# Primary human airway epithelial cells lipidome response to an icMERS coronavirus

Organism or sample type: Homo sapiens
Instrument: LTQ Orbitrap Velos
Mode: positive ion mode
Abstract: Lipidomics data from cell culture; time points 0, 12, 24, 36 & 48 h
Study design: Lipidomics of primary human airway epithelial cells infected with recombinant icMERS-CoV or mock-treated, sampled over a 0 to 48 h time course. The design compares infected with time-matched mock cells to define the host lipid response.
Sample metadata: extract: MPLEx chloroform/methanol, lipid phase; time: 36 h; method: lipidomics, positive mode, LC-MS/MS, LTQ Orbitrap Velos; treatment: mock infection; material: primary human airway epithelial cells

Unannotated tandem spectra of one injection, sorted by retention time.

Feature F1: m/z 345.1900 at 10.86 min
327.200 Th, 999 | 225.094 Th, 719 | 224.071 Th, 419 | 223.109 Th, 344 | 105.034 Th, 313
207.219 Th, 215 | 106.053 Th, 200 | 226.181 Th, 173 | 289.166 Th, 141 | 222.127 Th, 114
287.311 Th, 96 | 203.142 Th, 82 | 241.256 Th, 74 | 328.221 Th, 68

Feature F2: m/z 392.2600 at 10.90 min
308.198 Th, 999 | 392.255 Th, 503 | 374.244 Th, 484

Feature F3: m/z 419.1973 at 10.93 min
401.271 Th, 999 | 402.246 Th, 261 | 297.256 Th, 176 | 363.233 Th, 147 | 361.227 Th, 146
301.234 Th, 145 | 275.167 Th, 142 | 359.281 Th, 124 | 383.308 Th, 117 | 293.243 Th, 115
221.173 Th, 113 | 387.303 Th, 104 | 375.239 Th, 103 | 219.151 Th, 90

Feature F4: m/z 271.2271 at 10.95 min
253.163 Th, 999 | 254.185 Th, 239 | 215.181 Th, 195 | 225.181 Th, 158 | 243.240 Th, 145
211.130 Th, 144 | 235.147 Th, 132 | 229.240 Th, 82 | 197.158 Th, 58 | 195.133 Th, 57
141.012 Th, 52 | 201.141 Th, 52 | 209.154 Th, 50 | 155.102 Th, 50

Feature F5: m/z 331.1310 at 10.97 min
275.091 Th, 999 | 175.010 Th, 528 | 313.179 Th, 466 | 231.089 Th, 319 | 227.031 Th, 108
285.241 Th, 103 | 209.193 Th, 80 | 253.018 Th, 68 | 314.212 Th, 63 | 271.282 Th, 61
303.272 Th, 57 | 181.023 Th, 52 | 273.291 Th, 51 | 211.165 Th, 48

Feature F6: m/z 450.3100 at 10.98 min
392.254 Th, 999 | 450.313 Th, 420 | 374.242 Th, 198 | 308.195 Th, 183 | 377.263 Th, 121
367.878 Th, 69 | 200.060 Th, 66 | 229.283 Th, 66 | 112.050 Th, 65 | 97.063 Th, 64
398.439 Th, 62 | 127.103 Th, 57 | 327.124 Th, 55 | 113.040 Th, 53

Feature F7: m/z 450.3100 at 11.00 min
392.299 Th, 999 | 433.243 Th, 157 | 432.401 Th, 110 | 405.215 Th, 75 | 377.290 Th, 49

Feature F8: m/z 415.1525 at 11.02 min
279.070 Th, 999 | 397.307 Th, 324 | 119.058 Th, 216 | 247.049 Th, 152 | 261.083 Th, 146
156.002 Th, 146 | 295.171 Th, 87 | 142.964 Th, 82 | 142.011 Th, 73 | 293.105 Th, 67
379.389 Th, 47

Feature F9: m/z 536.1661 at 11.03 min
299.062 Th, 999 | 149.045 Th, 558 | 281.052 Th, 459 | 344.977 Th, 334 | 167.056 Th, 206
415.037 Th, 193 | 359.029 Th, 149 | 221.085 Th, 90 | 223.064 Th, 79 | 225.043 Th, 75
239.095 Th, 67 | 341.019 Th, 61 | 326.966 Th, 44

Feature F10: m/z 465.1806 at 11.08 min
433.243 Th, 999 | 387.244 Th, 644 | 409.181 Th, 223 | 392.337 Th, 69 | 387.994 Th, 41

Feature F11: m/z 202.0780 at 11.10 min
184.210 Th, 999 | 142.159 Th, 890 | 159.086 Th, 297 | 183.153 Th, 231 | 173.186 Th, 219
123.059 Th, 91 | 157.105 Th, 86 | 146.064 Th, 73 | 117.038 Th, 64 | 145.098 Th, 63
111.038 Th, 60 | 160.200 Th, 59

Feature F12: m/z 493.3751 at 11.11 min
392.261 Th, 999 | 102.063 Th, 634 | 475.338 Th, 196 | 393.224 Th, 148 | 381.302 Th, 127
394.220 Th, 98 | 476.297 Th, 88 | 380.300 Th, 66 | 435.363 Th, 55 | 451.252 Th, 54
433.314 Th, 41

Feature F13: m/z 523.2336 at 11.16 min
465.191 Th, 999 | 421.306 Th, 456 | 505.319 Th, 222 | 393.280 Th, 147 | 132.145 Th, 108
465.804 Th, 88

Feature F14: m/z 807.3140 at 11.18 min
789.472 Th, 999 | 415.243 Th, 810 | 414.275 Th, 441 | 622.569 Th, 440 | 747.497 Th, 433
720.681 Th, 419 | 763.369 Th, 279 | 416.376 Th, 269 | 702.652 Th, 210 | 532.475 Th, 201
798.010 Th, 175 | 705.395 Th, 174 | 773.697 Th, 173 | 776.213 Th, 172

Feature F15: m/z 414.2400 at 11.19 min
396.279 Th, 999 | 397.359 Th, 517 | 379.317 Th, 255 | 395.368 Th, 250 | 356.356 Th, 218
369.282 Th, 184 | 353.338 Th, 156 | 354.218 Th, 153 | 336.296 Th, 145 | 341.270 Th, 133
357.224 Th, 106 | 262.278 Th, 98 | 279.250 Th, 87 | 370.242 Th, 87

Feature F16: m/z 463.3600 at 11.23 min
407.102 Th, 999 | 351.040 Th, 176 | 275.008 Th, 157 | 376.260 Th, 60

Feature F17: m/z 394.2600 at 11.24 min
310.203 Th, 999 | 376.250 Th, 590 | 309.200 Th, 483 | 394.262 Th, 256 | 308.197 Th, 175

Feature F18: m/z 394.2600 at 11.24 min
376.287 Th, 999 | 377.237 Th, 134 | 375.295 Th, 111 | 310.201 Th, 97 | 374.345 Th, 56
309.170 Th, 53

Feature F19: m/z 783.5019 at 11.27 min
765.440 Th, 999 | 392.288 Th, 641 | 409.161 Th, 446 | 397.148 Th, 428 | 724.517 Th, 407
725.602 Th, 323 | 723.429 Th, 282 | 207.055 Th, 261 | 747.413 Th, 169 | 427.285 Th, 164
707.277 Th, 145 | 439.878 Th, 121 | 613.375 Th, 117 | 696.393 Th, 116

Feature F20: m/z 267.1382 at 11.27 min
105.034 Th, 999 | 147.081 Th, 638 | 267.141 Th, 566 | 133.065 Th, 515 | 163.076 Th, 374
129.070 Th, 306 | 105.070 Th, 269 | 147.044 Th, 231 | 231.117 Th, 180 | 117.070 Th, 175
249.129 Th, 153 | 161.096 Th, 128 | 107.049 Th, 124 | 145.065 Th, 117

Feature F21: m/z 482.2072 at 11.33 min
465.257 Th, 999 | 394.291 Th, 456 | 464.362 Th, 292 | 393.123 Th, 269 | 424.247 Th, 170
395.358 Th, 126 | 463.399 Th, 95 | 447.415 Th, 62 | 423.285 Th, 60 | 195.201 Th, 58
450.261 Th, 55 | 351.289 Th, 54 | 419.356 Th, 45 | 403.256 Th, 44

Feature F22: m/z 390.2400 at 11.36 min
306.177 Th, 999 | 307.119 Th, 211 | 372.276 Th, 113 | 334.185 Th, 63 | 362.310 Th, 58
373.169 Th, 54 | 223.073 Th, 54 | 345.185 Th, 49

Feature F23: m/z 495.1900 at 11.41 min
439.172 Th, 999 | 369.222 Th, 133 | 477.328 Th, 53 | 392.324 Th, 42

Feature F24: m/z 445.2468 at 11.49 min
429.150 Th, 999 | 427.320 Th, 493 | 428.427 Th, 258 | 371.347 Th, 152 | 323.276 Th, 139
341.191 Th, 115 | 412.227 Th, 82 | 385.379 Th, 80 | 399.448 Th, 80 | 367.361 Th, 75
436.804 Th, 64 | 417.354 Th, 57 | 244.123 Th, 56 | 369.253 Th, 54

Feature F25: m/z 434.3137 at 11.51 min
416.348 Th, 999 | 398.354 Th, 886 | 350.341 Th, 543 | 380.350 Th, 472 | 389.249 Th, 423
417.197 Th, 307 | 392.352 Th, 264 | 376.307 Th, 228 | 323.035 Th, 164 | 388.292 Th, 115
333.224 Th, 90 | 399.257 Th, 82 | 362.442 Th, 82 | 402.358 Th, 82

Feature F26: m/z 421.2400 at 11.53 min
319.222 Th, 999 | 376.338 Th, 432 | 337.231 Th, 159 | 375.360 Th, 77 | 403.345 Th, 43

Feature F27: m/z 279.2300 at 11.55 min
261.296 Th, 999 | 205.083 Th, 401 | 243.227 Th, 203 | 233.240 Th, 191 | 223.154 Th, 146
149.160 Th, 122 | 237.215 Th, 114 | 219.247 Th, 97 | 222.228 Th, 75 | 137.163 Th, 71
151.134 Th, 68 | 142.145 Th, 68 | 165.160 Th, 63 | 157.199 Th, 58

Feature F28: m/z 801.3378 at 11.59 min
409.204 Th, 999 | 415.165 Th, 460 | 279.145 Th, 83 | 783.656 Th, 63 | 616.650 Th, 41

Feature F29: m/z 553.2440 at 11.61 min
495.368 Th, 999 | 535.467 Th, 537 | 392.309 Th, 536 | 493.330 Th, 464 | 534.733 Th, 134
536.464 Th, 90 | 144.088 Th, 83 | 394.249 Th, 67 | 477.361 Th, 60 | 544.608 Th, 58
435.460 Th, 58 | 351.275 Th, 54 | 450.985 Th, 53 | 496.200 Th, 52

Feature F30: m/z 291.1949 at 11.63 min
273.225 Th, 999 | 207.213 Th, 300 | 190.131 Th, 231 | 235.163 Th, 163 | 274.238 Th, 160
249.170 Th, 121 | 231.244 Th, 114 | 263.279 Th, 107 | 245.215 Th, 102 | 169.196 Th, 95
163.137 Th, 93 | 149.053 Th, 92 | 234.188 Th, 91 | 151.105 Th, 83

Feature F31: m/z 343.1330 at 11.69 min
223.037 Th, 999 | 105.000 Th, 421 | 221.065 Th, 322 | 325.141 Th, 133 | 209.063 Th, 94

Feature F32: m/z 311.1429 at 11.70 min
205.109 Th, 999 | 107.054 Th, 473 | 293.254 Th, 271 | 283.207 Th, 251 | 233.164 Th, 69
105.031 Th, 68 | 79.054 Th, 51

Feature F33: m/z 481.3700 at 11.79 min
394.258 Th, 999 | 393.265 Th, 904 | 392.270 Th, 198 | 463.073 Th, 105 | 421.275 Th, 53

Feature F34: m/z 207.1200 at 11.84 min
129.044 Th, 999 | 91.056 Th, 159 | 57.064 Th, 159 | 189.128 Th, 144 | 151.105 Th, 89
137.107 Th, 51 | 124.056 Th, 41

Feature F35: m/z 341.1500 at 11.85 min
323.183 Th, 999 | 221.114 Th, 490 | 237.047 Th, 411 | 247.122 Th, 389 | 219.088 Th, 373
105.042 Th, 212 | 223.077 Th, 109 | 295.195 Th, 95 | 283.170 Th, 87 | 235.131 Th, 73
297.201 Th, 54 | 305.174 Th, 54 | 149.005 Th, 49 | 281.253 Th, 47

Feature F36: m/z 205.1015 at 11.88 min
163.167 Th, 999 | 149.097 Th, 987 | 187.188 Th, 488 | 123.145 Th, 255 | 145.108 Th, 182
177.149 Th, 104 | 200.171 Th, 82 | 203.119 Th, 80 | 186.173 Th, 69 | 147.155 Th, 53
163.955 Th, 47 | 198.163 Th, 47

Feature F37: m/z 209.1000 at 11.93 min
115.036 Th, 999 | 191.153 Th, 832 | 153.091 Th, 548 | 151.111 Th, 228 | 135.082 Th, 169
163.169 Th, 151 | 167.095 Th, 114 | 131.121 Th, 113 | 121.098 Th, 96 | 125.151 Th, 91
130.149 Th, 83 | 109.132 Th, 80 | 149.006 Th, 75 | 165.198 Th, 63

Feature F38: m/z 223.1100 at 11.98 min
105.109 Th, 999 | 129.062 Th, 920 | 145.059 Th, 853 | 205.196 Th, 784 | 95.110 Th, 449
207.033 Th, 220 | 167.145 Th, 130 | 165.138 Th, 120 | 194.220 Th, 101 | 195.232 Th, 99
177.125 Th, 97 | 166.096 Th, 83 | 181.191 Th, 81 | 149.084 Th, 76

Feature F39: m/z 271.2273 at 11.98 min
149.060 Th, 999 | 243.173 Th, 404 | 229.158 Th, 400 | 167.107 Th, 374 | 215.143 Th, 325
253.159 Th, 269 | 105.034 Th, 264 | 111.044 Th, 258 | 215.072 Th, 228 | 215.108 Th, 197
149.095 Th, 180 | 253.124 Th, 172 | 201.128 Th, 169 | 135.082 Th, 159

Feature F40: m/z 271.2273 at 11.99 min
253.174 Th, 999 | 235.228 Th, 248 | 243.170 Th, 145 | 254.274 Th, 86 | 225.108 Th, 75
197.093 Th, 75 | 211.234 Th, 73 | 239.135 Th, 63 | 215.117 Th, 62 | 217.241 Th, 55
201.019 Th, 54 | 229.082 Th, 49

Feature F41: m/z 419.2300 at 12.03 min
401.261 Th, 999 | 419.236 Th, 510 | 402.234 Th, 281 | 297.250 Th, 194 | 275.161 Th, 193
363.060 Th, 157 | 221.118 Th, 149 | 359.221 Th, 128 | 361.249 Th, 127 | 270.194 Th, 120
373.297 Th, 111 | 383.396 Th, 100 | 341.224 Th, 95 | 374.165 Th, 89

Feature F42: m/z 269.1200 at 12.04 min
251.147 Th, 999 | 269.119 Th, 104 | 223.187 Th, 100 | 233.229 Th, 99 | 151.030 Th, 79
213.078 Th, 63 | 251.896 Th, 59 | 195.163 Th, 46

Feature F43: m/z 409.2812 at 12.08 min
391.290 Th, 999 | 392.271 Th, 311 | 311.181 Th, 218 | 363.288 Th, 174 | 187.119 Th, 135
310.264 Th, 79 | 351.260 Th, 75 | 373.354 Th, 67 | 349.269 Th, 66 | 336.313 Th, 64
309.277 Th, 61 | 325.212 Th, 54 | 289.141 Th, 44 | 287.201 Th, 43

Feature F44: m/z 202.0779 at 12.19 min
184.140 Th, 999 | 141.118 Th, 481 | 142.040 Th, 406 | 185.035 Th, 340 | 160.117 Th, 116
160.976 Th, 97 | 159.130 Th, 69 | 115.007 Th, 54

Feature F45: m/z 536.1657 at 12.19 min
299.062 Th, 999 | 281.051 Th, 469 | 415.037 Th, 430 | 149.045 Th, 419 | 344.977 Th, 196
167.056 Th, 175 | 359.029 Th, 138 | 221.085 Th, 96 | 223.064 Th, 84 | 239.095 Th, 66
341.018 Th, 55

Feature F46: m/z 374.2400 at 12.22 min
254.139 Th, 999 | 329.176 Th, 698 | 356.241 Th, 352 | 311.165 Th, 230 | 357.206 Th, 220
341.210 Th, 111 | 290.222 Th, 71 | 318.183 Th, 70 | 340.276 Th, 69 | 252.117 Th, 64
339.247 Th, 59 | 238.192 Th, 42 | 328.381 Th, 41 | 255.016 Th, 41

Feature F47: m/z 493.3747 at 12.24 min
392.290 Th, 999 | 475.249 Th, 807 | 102.128 Th, 732 | 476.290 Th, 454 | 435.305 Th, 268
417.316 Th, 254 | 451.219 Th, 235 | 415.342 Th, 154 | 433.366 Th, 130 | 448.465 Th, 125
381.404 Th, 120 | 447.427 Th, 106 | 457.335 Th, 106 | 419.314 Th, 88

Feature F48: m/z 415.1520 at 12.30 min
279.144 Th, 999 | 156.073 Th, 172 | 261.117 Th, 151 | 247.115 Th, 150 | 397.328 Th, 145
293.167 Th, 84 | 141.991 Th, 83 | 143.125 Th, 82 | 359.197 Th, 54 | 379.252 Th, 49

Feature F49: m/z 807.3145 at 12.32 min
789.352 Th, 999 | 720.729 Th, 633 | 790.334 Th, 265 | 689.499 Th, 256 | 702.651 Th, 235
415.282 Th, 223 | 777.674 Th, 178 | 621.704 Th, 172 | 622.631 Th, 162 | 562.502 Th, 152
711.288 Th, 145 | 713.546 Th, 145 | 747.425 Th, 142 | 635.281 Th, 132

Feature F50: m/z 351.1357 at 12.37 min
333.282 Th, 999 | 293.231 Th, 173 | 305.303 Th, 169 | 315.284 Th, 112 | 273.206 Th, 109
185.172 Th, 99 | 231.186 Th, 82 | 323.222 Th, 82 | 295.109 Th, 78 | 309.300 Th, 66
334.262 Th, 60 | 105.110 Th, 56 | 277.197 Th, 50 | 195.180 Th, 50

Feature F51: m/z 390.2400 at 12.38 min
306.170 Th, 999 | 307.139 Th, 210 | 372.241 Th, 134 | 362.230 Th, 55 | 373.160 Th, 46

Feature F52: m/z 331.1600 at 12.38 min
210.099 Th, 999 | 211.102 Th, 896 | 209.096 Th, 400 | 105.034 Th, 121 | 175.016 Th, 102
149.060 Th, 87 | 117.070 Th, 80 | 132.052 Th, 49 | 132.081 Th, 47 | 131.049 Th, 47
118.073 Th, 46 | 91.054 Th, 46 | 131.085 Th, 42 | 313.180 Th, 40

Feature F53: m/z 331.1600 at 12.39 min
211.095 Th, 999 | 210.107 Th, 969 | 209.115 Th, 378 | 314.239 Th, 115 | 313.231 Th, 98

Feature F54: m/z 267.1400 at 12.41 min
249.175 Th, 999 | 211.067 Th, 775 | 147.060 Th, 512 | 209.115 Th, 286 | 231.236 Th, 190
225.120 Th, 68 | 207.194 Th, 62 | 163.166 Th, 50 | 221.244 Th, 50 | 169.141 Th, 49
161.083 Th, 47 | 105.108 Th, 46

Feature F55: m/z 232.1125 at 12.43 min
214.893 Th, 999 | 149.168 Th, 628 | 215.838 Th, 578 | 189.109 Th, 497 | 148.110 Th, 468
110.104 Th, 391 | 169.179 Th, 337 | 119.058 Th, 306 | 202.062 Th, 296 | 145.083 Th, 250
191.157 Th, 239 | 135.137 Th, 236 | 213.188 Th, 207 | 190.195 Th, 207

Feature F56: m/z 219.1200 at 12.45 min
201.114 Th, 999 | 145.037 Th, 838 | 173.127 Th, 632 | 163.140 Th, 622 | 149.090 Th, 556
135.158 Th, 261 | 191.191 Th, 204 | 177.158 Th, 198 | 91.075 Th, 137 | 177.992 Th, 127
161.195 Th, 123 | 158.993 Th, 85 | 175.186 Th, 81 | 131.151 Th, 72

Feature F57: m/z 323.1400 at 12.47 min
305.225 Th, 999 | 295.177 Th, 765 | 245.102 Th, 677 | 105.041 Th, 209 | 265.188 Th, 113
219.099 Th, 103 | 287.257 Th, 61 | 167.102 Th, 52 | 291.309 Th, 52 | 295.956 Th, 45
217.110 Th, 44

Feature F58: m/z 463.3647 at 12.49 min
445.288 Th, 999 | 376.327 Th, 791 | 446.177 Th, 722 | 407.176 Th, 392 | 403.215 Th, 211
405.246 Th, 174 | 427.365 Th, 104 | 444.367 Th, 82 | 341.301 Th, 82 | 455.142 Th, 69
375.445 Th, 67 | 418.393 Th, 66 | 429.344 Th, 50 | 351.314 Th, 49

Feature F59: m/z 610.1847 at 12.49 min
355.070 Th, 999 | 285.010 Th, 288 | 221.084 Th, 232 | 299.062 Th, 232 | 239.095 Th, 186
149.045 Th, 150 | 415.036 Th, 105 | 281.051 Th, 105 | 400.985 Th, 91 | 418.996 Th, 82
167.056 Th, 58 | 344.977 Th, 44

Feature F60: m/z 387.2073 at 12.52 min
331.131 Th, 999 | 105.034 Th, 178 | 105.070 Th, 146 | 175.015 Th, 97 | 231.079 Th, 71
229.099 Th, 61 | 275.069 Th, 57 | 91.054 Th, 45

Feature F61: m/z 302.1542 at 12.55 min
284.178 Th, 999 | 302.158 Th, 598 | 285.121 Th, 66 | 240.249 Th, 57 | 241.264 Th, 51

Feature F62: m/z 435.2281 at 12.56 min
417.362 Th, 999 | 376.333 Th, 459 | 322.912 Th, 349 | 399.360 Th, 314 | 375.166 Th, 237
377.270 Th, 227 | 418.330 Th, 203 | 321.027 Th, 172 | 381.391 Th, 150 | 416.479 Th, 110
315.093 Th, 106 | 379.254 Th, 104 | 389.300 Th, 88 | 325.078 Th, 78

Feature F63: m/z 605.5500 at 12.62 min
605.557 Th, 999 | 265.193 Th, 180 | 588.362 Th, 125 | 587.329 Th, 108 | 267.198 Th, 83
321.331 Th, 57 | 531.532 Th, 48 | 545.342 Th, 38 | 547.293 Th, 33 | 247.199 Th, 33
529.703 Th, 23 | 549.443 Th, 20 | 570.379 Th, 19 | 266.302 Th, 18

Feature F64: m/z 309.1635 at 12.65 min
231.164 Th, 999 | 253.168 Th, 705 | 205.127 Th, 506 | 291.230 Th, 376 | 221.129 Th, 370
277.214 Th, 215 | 217.131 Th, 146 | 207.121 Th, 79 | 273.287 Th, 71 | 263.317 Th, 71
105.087 Th, 69 | 193.147 Th, 57 | 181.171 Th, 55 | 281.270 Th, 54

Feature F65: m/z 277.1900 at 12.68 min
164.095 Th, 999 | 155.086 Th, 739 | 259.174 Th, 673 | 221.110 Th, 429 | 149.055 Th, 185
170.125 Th, 165 | 231.182 Th, 122 | 112.092 Th, 99 | 249.223 Th, 82 | 153.122 Th, 80
165.062 Th, 77 | 219.162 Th, 72 | 203.139 Th, 69 | 137.045 Th, 66

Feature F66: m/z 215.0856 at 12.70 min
197.200 Th, 999 | 155.091 Th, 314 | 159.141 Th, 278 | 187.088 Th, 215 | 173.143 Th, 166
111.151 Th, 165 | 131.152 Th, 150 | 169.134 Th, 133 | 200.062 Th, 131 | 158.146 Th, 97
171.189 Th, 94 | 174.065 Th, 93 | 97.109 Th, 75 | 198.137 Th, 62

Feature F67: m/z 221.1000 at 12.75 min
165.021 Th, 999 | 203.133 Th, 436 | 143.085 Th, 385 | 117.125 Th, 159 | 105.053 Th, 146
193.121 Th, 135 | 179.124 Th, 98 | 151.104 Th, 86 | 163.097 Th, 79 | 91.092 Th, 75
175.159 Th, 53 | 129.085 Th, 53 | 204.124 Th, 41

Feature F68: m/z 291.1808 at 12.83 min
235.077 Th, 999 | 273.206 Th, 447 | 179.044 Th, 205 | 169.083 Th, 132 | 274.220 Th, 91
245.144 Th, 61 | 263.296 Th, 46 | 193.035 Th, 45

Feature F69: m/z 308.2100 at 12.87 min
290.230 Th, 999 | 207.036 Th, 941 | 291.220 Th, 606 | 224.192 Th, 527 | 271.896 Th, 392
230.119 Th, 335 | 271.187 Th, 291 | 280.320 Th, 200 | 186.055 Th, 191 | 273.099 Th, 168
216.242 Th, 155 | 229.146 Th, 149 | 276.221 Th, 135 | 225.230 Th, 133

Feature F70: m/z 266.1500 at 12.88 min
147.081 Th, 999 | 234.128 Th, 272 | 131.086 Th, 133 | 130.065 Th, 43

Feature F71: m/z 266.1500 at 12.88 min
234.096 Th, 999 | 147.040 Th, 522 | 248.258 Th, 130 | 247.222 Th, 43

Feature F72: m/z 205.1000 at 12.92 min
149.155 Th, 999 | 187.183 Th, 842 | 135.062 Th, 703 | 163.168 Th, 559 | 199.133 Th, 347
177.217 Th, 338 | 147.109 Th, 303 | 121.145 Th, 273 | 198.114 Th, 261 | 145.026 Th, 258
201.148 Th, 249 | 203.202 Th, 210 | 161.119 Th, 146 | 158.101 Th, 124

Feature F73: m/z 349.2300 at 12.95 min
331.259 Th, 999 | 229.141 Th, 137 | 149.123 Th, 121 | 332.262 Th, 118 | 289.289 Th, 89
233.187 Th, 87 | 271.189 Th, 85 | 313.283 Th, 81 | 247.248 Th, 80 | 303.278 Th, 78
293.249 Th, 73 | 321.356 Th, 65 | 314.244 Th, 52 | 275.221 Th, 48

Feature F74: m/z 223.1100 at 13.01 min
205.130 Th, 999 | 129.009 Th, 833 | 105.039 Th, 718 | 145.055 Th, 655 | 95.031 Th, 464
207.053 Th, 399 | 177.129 Th, 209 | 167.045 Th, 195 | 153.099 Th, 181 | 165.028 Th, 147
107.096 Th, 90 | 181.129 Th, 86 | 163.126 Th, 82 | 195.198 Th, 80

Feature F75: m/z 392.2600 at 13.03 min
308.198 Th, 999 | 374.244 Th, 438 | 307.185 Th, 123 | 306.182 Th, 41

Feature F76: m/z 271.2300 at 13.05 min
253.193 Th, 999 | 235.203 Th, 549 | 215.111 Th, 216 | 243.179 Th, 147 | 227.212 Th, 136
197.143 Th, 122 | 211.184 Th, 115 | 229.168 Th, 111 | 171.082 Th, 105 | 225.171 Th, 86
254.139 Th, 80 | 141.155 Th, 68 | 183.188 Th, 56 | 199.156 Th, 55

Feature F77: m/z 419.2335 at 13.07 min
401.195 Th, 999 | 297.192 Th, 331 | 402.273 Th, 286 | 410.851 Th, 273 | 275.061 Th, 197
387.191 Th, 168 | 221.182 Th, 146 | 270.186 Th, 127 | 335.292 Th, 121 | 293.216 Th, 119
345.195 Th, 118 | 383.276 Th, 114 | 359.326 Th, 110 | 361.275 Th, 101

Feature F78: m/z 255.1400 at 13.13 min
237.165 Th, 999 | 219.125 Th, 448 | 195.107 Th, 316 | 151.053 Th, 194 | 177.074 Th, 145
209.201 Th, 127 | 191.157 Th, 91 | 161.051 Th, 90 | 137.121 Th, 82 | 123.118 Th, 70
167.135 Th, 62 | 109.124 Th, 58 | 236.295 Th, 55 | 181.146 Th, 55

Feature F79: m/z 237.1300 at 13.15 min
219.158 Th, 999 | 195.035 Th, 267 | 105.067 Th, 233 | 117.057 Th, 98 | 191.144 Th, 85
193.167 Th, 79 | 209.181 Th, 78 | 179.118 Th, 78 | 177.051 Th, 47 | 167.171 Th, 43
133.072 Th, 42 | 159.140 Th, 41 | 181.131 Th, 40

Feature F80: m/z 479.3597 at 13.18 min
392.287 Th, 999 | 461.313 Th, 469 | 462.276 Th, 144 | 419.367 Th, 132 | 421.411 Th, 129
366.376 Th, 60 | 443.295 Th, 58 | 359.254 Th, 57 | 433.264 Th, 53 | 391.317 Th, 52

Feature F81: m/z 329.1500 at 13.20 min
209.089 Th, 999 | 311.155 Th, 102 | 197.081 Th, 101

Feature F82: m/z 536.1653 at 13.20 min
299.062 Th, 999 | 281.052 Th, 460 | 149.045 Th, 440 | 415.037 Th, 415 | 344.977 Th, 198
167.056 Th, 176 | 359.029 Th, 157 | 223.064 Th, 101 | 221.085 Th, 100 | 341.018 Th, 67
239.095 Th, 65

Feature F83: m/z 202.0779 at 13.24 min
184.123 Th, 999 | 141.971 Th, 469 | 141.058 Th, 438 | 185.105 Th, 418 | 160.906 Th, 85
160.160 Th, 55 | 158.143 Th, 53 | 143.078 Th, 50 | 156.029 Th, 42

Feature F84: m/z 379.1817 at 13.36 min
361.263 Th, 999 | 362.267 Th, 139 | 319.228 Th, 133 | 244.050 Th, 110 | 321.325 Th, 104
343.285 Th, 85 | 261.201 Th, 78 | 257.212 Th, 67 | 337.248 Th, 65 | 333.337 Th, 63
351.356 Th, 61 | 335.352 Th, 59 | 267.275 Th, 57 | 259.313 Th, 53

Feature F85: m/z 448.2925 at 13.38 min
390.257 Th, 999 | 281.024 Th, 467 | 430.239 Th, 428 | 431.206 Th, 230 | 239.136 Th, 146
364.264 Th, 134 | 432.176 Th, 113 | 310.295 Th, 78 | 326.244 Th, 75 | 413.286 Th, 73
328.201 Th, 64 | 325.072 Th, 61 | 193.025 Th, 52 | 309.168 Th, 46

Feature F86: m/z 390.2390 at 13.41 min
306.203 Th, 999 | 307.167 Th, 178 | 362.287 Th, 57

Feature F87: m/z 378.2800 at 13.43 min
244.112 Th, 999 | 261.139 Th, 526 | 105.033 Th, 164 | 347.657 Th, 71 | 361.171 Th, 69
360.293 Th, 68 | 312.268 Th, 63 | 360.226 Th, 62 | 196.841 Th, 59 | 232.060 Th, 57
306.246 Th, 56 | 261.289 Th, 55 | 151.831 Th, 55 | 130.100 Th, 54

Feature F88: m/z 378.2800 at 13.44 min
360.300 Th, 999 | 361.263 Th, 556 | 342.279 Th, 123 | 261.202 Th, 121 | 192.979 Th, 118
318.255 Th, 109 | 315.273 Th, 104 | 346.151 Th, 103 | 327.372 Th, 99 | 319.215 Th, 92
343.276 Th, 86 | 258.167 Th, 78 | 231.208 Th, 76 | 205.125 Th, 74

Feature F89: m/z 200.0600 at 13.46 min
158.065 Th, 999 | 140.054 Th, 147 | 139.101 Th, 114 | 182.099 Th, 106 | 183.201 Th, 53
159.029 Th, 44

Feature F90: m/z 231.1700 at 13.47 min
175.131 Th, 999 | 135.096 Th, 981 | 213.109 Th, 802 | 109.061 Th, 781 | 161.134 Th, 591
149.063 Th, 432 | 189.079 Th, 371 | 203.162 Th, 206 | 227.126 Th, 180 | 229.268 Th, 160
121.100 Th, 153 | 153.117 Th, 126 | 83.110 Th, 75 | 115.102 Th, 74

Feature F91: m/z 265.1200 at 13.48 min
223.033 Th, 999 | 105.011 Th, 871 | 247.153 Th, 805 | 147.010 Th, 174 | 229.148 Th, 158
219.207 Th, 82 | 209.045 Th, 82 | 207.219 Th, 69 | 161.043 Th, 64 | 204.978 Th, 64
145.025 Th, 59 | 181.110 Th, 50 | 246.209 Th, 50 | 149.061 Th, 49
